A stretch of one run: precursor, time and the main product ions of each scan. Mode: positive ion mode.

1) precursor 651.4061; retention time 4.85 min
83.089 0.04, 85.030 0.07, 95.051 0.05, 97.068 0.10, 101.058 0.04, 111.046 0.06, 111.120 0.04, 115.072 0.04, 127.039 0.05, 129.055 0.08, 130.061 0.05, 135.117 0.24, 147.061 0.05, 152.081 0.03, 153.128 1.00, 154.131 0.04, 157.050 0.04, 171.065 0.03, 171.140 0.79, 172.134 0.07, 189.146 0.04, 190.153 0.04, 201.068 0.05, 203.075 0.04, 239.084 0.04, 257.103 0.09, 258.091 0.05, 274.187 0.03, 275.112 0.11, 293.123 0.05, 317.214 0.05, 341.273 0.08, 359.268 0.05, 363.327 0.04, 365.127 0.04, 649.443 0.04

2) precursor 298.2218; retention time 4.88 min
145.058 0.02, 159.067 0.22, 160.073 0.03, 168.081 0.03, 172.074 0.13, 173.079 0.03, 183.067 0.02, 184.076 0.31, 185.083 0.21, 186.085 0.03, 196.080 0.03, 198.091 0.03, 199.094 0.01, 200.105 0.02, 210.091 0.04, 211.102 0.03, 212.103 0.02, 213.106 0.01, 214.116 0.01, 296.201 0.13, 298.219 1.00

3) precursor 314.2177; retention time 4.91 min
120.047 0.02, 130.065 0.03, 146.061 0.12, 147.066 0.03, 154.068 0.02, 158.060 0.04, 159.069 0.22, 160.072 0.03, 162.056 0.10, 163.059 0.05, 172.076 0.12, 173.088 0.02, 174.054 0.04, 175.063 0.18, 176.068 0.05, 183.067 0.03, 184.076 0.19, 185.081 0.05, 186.070 0.03, 187.061 0.02, 188.071 0.10, 189.080 0.02, 198.092 0.19, 199.093 0.02, 200.071 0.01, 202.084 0.03, 212.107 0.04, 213.108 0.01, 226.124 0.02, 240.139 0.03, 254.156 0.03, 268.168 0.02, 296.203 0.04, 298.219 0.03, 312.228 0.11, 314.214 1.00

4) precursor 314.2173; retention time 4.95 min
130.063 0.03, 145.053 0.04, 146.061 0.28, 147.063 0.06, 158.061 0.07, 159.067 0.94, 160.075 0.13, 162.056 0.12, 172.076 0.52, 173.087 0.10, 174.057 0.10, 175.063 0.76, 176.067 0.15, 183.080 0.04, 184.075 0.15, 185.081 0.03, 186.090 0.21, 187.089 0.10, 188.072 0.33, 189.075 0.19, 198.094 0.06, 200.073 0.13, 201.079 0.05, 202.090 0.07, 214.101 0.07, 216.103 0.04, 226.138 0.04, 228.137 0.06, 229.103 0.03, 240.134 0.04, 242.145 0.04, 242.880 0.03, 270.180 0.03, 281.016 0.05, 298.216 0.06, 312.231 1.00

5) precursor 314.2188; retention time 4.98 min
146.061 0.34, 147.068 0.12, 158.064 0.04, 159.069 0.38, 160.072 0.09, 162.055 0.05, 172.076 0.33, 173.082 0.05, 174.056 0.14, 175.063 1.00, 176.068 0.19, 177.068 0.04, 184.076 0.06, 186.062 0.08, 187.071 0.03, 188.071 0.48, 189.077 0.12, 200.077 0.04, 202.086 0.11, 203.089 0.03, 228.141 0.04, 242.143 0.03, 245.111 0.04, 312.231 0.34

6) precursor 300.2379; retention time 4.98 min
159.068 0.30, 160.073 0.07, 168.082 0.02, 172.076 0.20, 173.081 0.05, 184.076 0.30, 185.083 0.15, 186.089 0.08, 298.218 0.80, 300.234 1.00

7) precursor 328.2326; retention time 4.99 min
93.054 0.06, 134.059 0.08, 146.069 0.06, 158.058 0.15, 158.146 0.08, 159.067 0.60, 160.077 0.27, 162.052 0.09, 172.077 0.24, 173.082 0.22, 174.058 0.14, 175.066 0.21, 176.070 0.10, 183.070 0.06, 184.077 0.23, 185.085 0.20, 186.090 0.12, 188.074 0.14, 189.073 0.06, 196.070 0.06, 197.079 0.15, 198.083 0.07, 202.089 0.15, 212.110 0.22, 216.105 0.15, 225.120 0.08, 226.122 0.14, 228.131 0.07, 230.110 0.16, 233.154 0.06, 239.129 0.09, 254.153 0.15, 310.218 0.14, 312.238 0.08, 326.250 1.00, 328.230 0.98

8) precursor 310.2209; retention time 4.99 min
95.050 0.06, 145.051 0.08, 146.061 0.22, 154.069 0.06, 155.083 0.07, 158.064 0.10, 159.071 0.82, 160.084 0.14, 170.058 0.09, 172.075 1.00, 173.086 0.17, 174.053 0.17, 175.062 0.29, 176.070 0.09, 183.068 0.18, 184.073 0.31, 185.084 0.09, 186.055 0.33, 188.071 0.16, 196.073 0.16, 197.075 0.07, 198.092 0.36, 200.102 0.08, 205.042 0.09, 209.082 0.06, 210.093 0.15, 211.086 0.14, 212.104 0.18, 214.122 0.06, 226.083 0.06, 227.100 0.07, 239.129 0.09, 242.163 0.06, 270.197 0.11, 271.123 0.08, 310.221 0.73

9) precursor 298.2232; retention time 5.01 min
159.068 0.18, 160.075 0.02, 168.079 0.03, 172.076 0.12, 173.082 0.02, 184.077 0.39, 185.083 0.24, 186.091 0.05, 198.092 0.05, 199.100 0.01, 298.220 1.00

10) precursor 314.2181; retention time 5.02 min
116.987 0.03, 130.067 0.06, 146.058 0.28, 147.066 0.05, 158.060 0.14, 159.069 0.51, 160.071 0.05, 161.046 0.04, 162.054 0.12, 172.077 0.11, 173.083 0.05, 174.057 0.26, 175.063 1.00, 176.067 0.10, 177.953 0.03, 184.077 0.05, 186.088 0.19, 187.059 0.05, 188.072 0.47, 189.075 0.34, 190.086 0.03, 198.093 0.03, 199.108 0.03, 200.074 0.07, 202.087 0.08, 216.108 0.08, 228.138 0.03, 231.095 0.03, 272.215 0.04, 298.220 0.06, 312.225 0.14

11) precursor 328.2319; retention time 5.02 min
144.039 0.04, 146.058 0.04, 159.068 0.21, 160.076 0.06, 163.066 0.05, 172.077 0.35, 173.080 0.10, 175.061 0.06, 176.070 0.04, 183.065 0.03, 185.086 0.05, 186.091 0.05, 187.133 0.04, 188.067 0.03, 198.092 0.06, 200.062 0.03, 202.087 0.04, 228.168 0.04, 256.129 0.03, 308.230 0.03, 312.193 0.03, 314.280 0.03, 325.246 0.05, 326.251 1.00

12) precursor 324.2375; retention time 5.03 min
129.073 0.05, 130.063 0.03, 155.067 0.04, 156.085 0.04, 158.066 0.05, 159.068 0.23, 160.066 0.04, 172.075 0.24, 173.093 0.04, 181.087 0.04, 183.083 0.04, 184.078 0.11, 185.084 0.17, 186.091 0.07, 187.098 0.03, 190.035 0.11, 197.080 0.03, 197.859 0.07, 198.091 0.23, 199.102 0.06, 200.103 0.07, 202.096 0.03, 204.085 0.03, 212.100 0.05, 224.104 0.05, 226.132 0.05, 228.130 0.04, 324.234 1.00

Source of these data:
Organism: Pseudomonas aeruginosa
Mass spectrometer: microTOF LC
Study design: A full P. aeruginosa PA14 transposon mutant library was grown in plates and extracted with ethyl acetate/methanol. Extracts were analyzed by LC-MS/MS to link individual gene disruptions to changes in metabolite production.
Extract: ethyl acetate/methanol
Strain: PA14
Genotype: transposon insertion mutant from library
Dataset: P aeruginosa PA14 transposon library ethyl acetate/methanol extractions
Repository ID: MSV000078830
